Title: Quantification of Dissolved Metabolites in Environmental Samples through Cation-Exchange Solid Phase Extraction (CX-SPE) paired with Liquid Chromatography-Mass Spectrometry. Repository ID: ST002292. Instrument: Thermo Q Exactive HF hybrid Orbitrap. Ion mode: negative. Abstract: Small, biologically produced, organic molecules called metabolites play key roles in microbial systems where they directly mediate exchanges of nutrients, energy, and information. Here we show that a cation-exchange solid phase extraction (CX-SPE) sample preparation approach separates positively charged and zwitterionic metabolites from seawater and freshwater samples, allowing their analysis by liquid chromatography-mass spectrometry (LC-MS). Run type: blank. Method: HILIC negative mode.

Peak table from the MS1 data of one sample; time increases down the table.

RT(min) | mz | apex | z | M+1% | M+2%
0.93 | 61.002 | 2.2e5 | - | - | -
0.94 | 167.053 | 1.3e5 | - | - | -
0.96 | 473.284 | 6.9e4 | - | - | -
0.99 | 170.082 | 4.8e4 | - | - | -
1.02 | 196.065 | 8.7e4 | - | - | -
1.02 | 100.960 | 5.2e4 | - | - | -
1.04 | 227.260 | 4.6e4 | - | - | -
1.05 | 227.058 | 4.9e4 | - | - | -
1.07 | 212.134 | 6.2e4 | - | - | -
1.07 | 169.834 | 4.6e4 | - | - | -
1.07 | 93.020 | 4.1e4 | - | - | -
1.10 | 61.027 | 6.6e4 | - | - | -
1.12 | 257.240 | 4.4e4 | - | - | -
1.13 | 154.947 | 1.1e5 | - | - | -
1.13 | 208.934 | 7.8e4 | - | - | -
1.13 | 378.146 | 6.0e4 | - | - | -
1.13 | 215.010 | 4.2e4 | - | - | -
1.15 | 157.012 | 5.9e4 | - | - | -
1.15 | 420.171 | 5.3e4 | - | - | -
1.16 | 167.053 | 1.4e5 | - | - | -
1.16 | 178.073 | 5.6e4 | - | - | -
1.16 | 227.253 | 5.6e4 | - | - | -
1.16 | 178.062 | 5.1e4 | - | - | -
1.16 | 187.081 | 4.8e4 | - | - | -
1.16 | 215.105 | 4.8e4 | - | - | -
1.16 | 181.052 | 4.7e4 | - | - | -
1.16 | 164.035 | 4.7e4 | - | - | -
1.16 | 215.094 | 4.4e4 | - | - | -
1.16 | 125.899 | 4.2e4 | - | - | -
1.18 | 89.013 | 1.5e5 | - | - | -
1.18 | 214.109 | 4.6e4 | - | - | -
1.18 | 158.035 | 4.3e4 | - | - | -
1.21 | 65.997 | 2.1e5 | - | - | -
1.21 | 61.998 | 7.7e4 | - | - | -
1.23 | 66.009 | 2.5e5 | - | - | -
1.23 | 134.072 | 2.0e5 | - | - | -
1.23 | 161.046 | 1.5e5 | - | - | -
1.23 | 108.019 | 1.4e5 | - | - | -
1.23 | 104.024 | 1.4e5 | - | - | -
1.23 | 107.037 | 1.3e5 | - | - | -
1.23 | 84.019 | 1.0e5 | - | - | -
1.23 | 137.046 | 9.4e4 | - | - | -
1.23 | 136.991 | 6.0e4 | - | - | -
1.23 | 139.062 | 5.7e4 | - | - | -
1.23 | 158.055 | 5.3e4 | - | - | -
1.23 | 147.031 | 5.2e4 | - | - | -
1.23 | 170.046 | 4.9e4 | - | - | -
1.23 | 172.070 | 4.5e4 | - | - | -
1.24 | 179.093 | 5.5e4 | - | - | -
1.24 | 227.246 | 4.9e4 | - | - | -
1.24 | 146.046 | 4.7e4 | - | - | -
1.26 | 226.010 | 4.9e4 | - | - | -
1.26 | 68.024 | 4.3e4 | - | - | -
1.26 | 96.044 | 4.1e4 | - | - | -
1.29 | 238.128 | 7.1e4 | - | - | -
1.29 | 144.975 | 5.9e4 | - | - | -
1.29 | 239.113 | 5.4e4 | - | - | -
1.29 | 137.054 | 4.7e4 | - | - | -
1.30 | 312.012 | 7.8e4 | - | - | -
1.30 | 208.043 | 4.9e4 | - | - | -
1.32 | 117.055 | 4.2e4 | - | - | -
1.33 | 449.144 | 9.3e4 | - | - | -
1.33 | 285.208 | 5.7e4 | - | - | -
1.33 | 61.010 | 5.2e4 | - | - | -
1.35 | 297.154 | 3.4e5 | 1 | 22 | -
1.35 | 196.065 | 1.0e5 | - | - | -
1.35 | 337.332 | 7.6e4 | - | - | -
1.35 | 309.173 | 6.8e4 | - | - | -
1.37 | 379.069 | 1.7e5 | - | - | -
1.37 | 253.084 | 1.5e5 | - | - | -
1.37 | 122.967 | 1.2e5 | - | - | -
1.37 | 293.143 | 1.0e5 | - | - | -
1.37 | 297.074 | 8.7e4 | - | - | -
1.37 | 250.145 | 7.5e4 | - | - | -
1.37 | 281.078 | 5.9e4 | - | - | -
1.37 | 228.070 | 4.3e4 | - | - | -
1.38 | 256.022 | 3.2e5 | - | - | -
1.38 | 61.001 | 3.0e5 | - | - | -
1.38 | 236.032 | 2.2e5 | - | - | -
1.38 | 293.079 | 1.0e5 | - | - | -
1.38 | 270.135 | 9.5e4 | - | - | -
1.38 | 165.041 | 6.6e4 | - | - | -
1.38 | 292.083 | 6.6e4 | - | - | -
1.38 | 267.063 | 6.1e4 | - | - | -
1.40 | 61.996 | 3.2e5 | - | - | -
1.40 | 227.202 | 3.0e5 | - | - | -
1.40 | 334.182 | 1.7e5 | 1 | 32 | -
1.40 | 298.130 | 1.6e5 | - | - | -
1.40 | 240.065 | 1.3e5 | - | - | -
1.40 | 251.097 | 1.3e5 | - | - | -
1.40 | 253.047 | 1.2e5 | - | - | -
1.40 | 241.218 | 8.3e4 | - | - | -
1.40 | 276.088 | 8.1e4 | - | - | -
1.40 | 343.102 | 7.1e4 | - | - | -
1.40 | 279.063 | 5.3e4 | - | - | -
1.40 | 183.077 | 4.5e4 | - | - | -
1.41 | 247.138 | 2.5e5 | - | - | -
1.41 | 291.161 | 1.4e5 | - | - | -
1.41 | 241.011 | 1.0e5 | - | - | -
1.41 | 233.122 | 9.7e4 | - | - | -
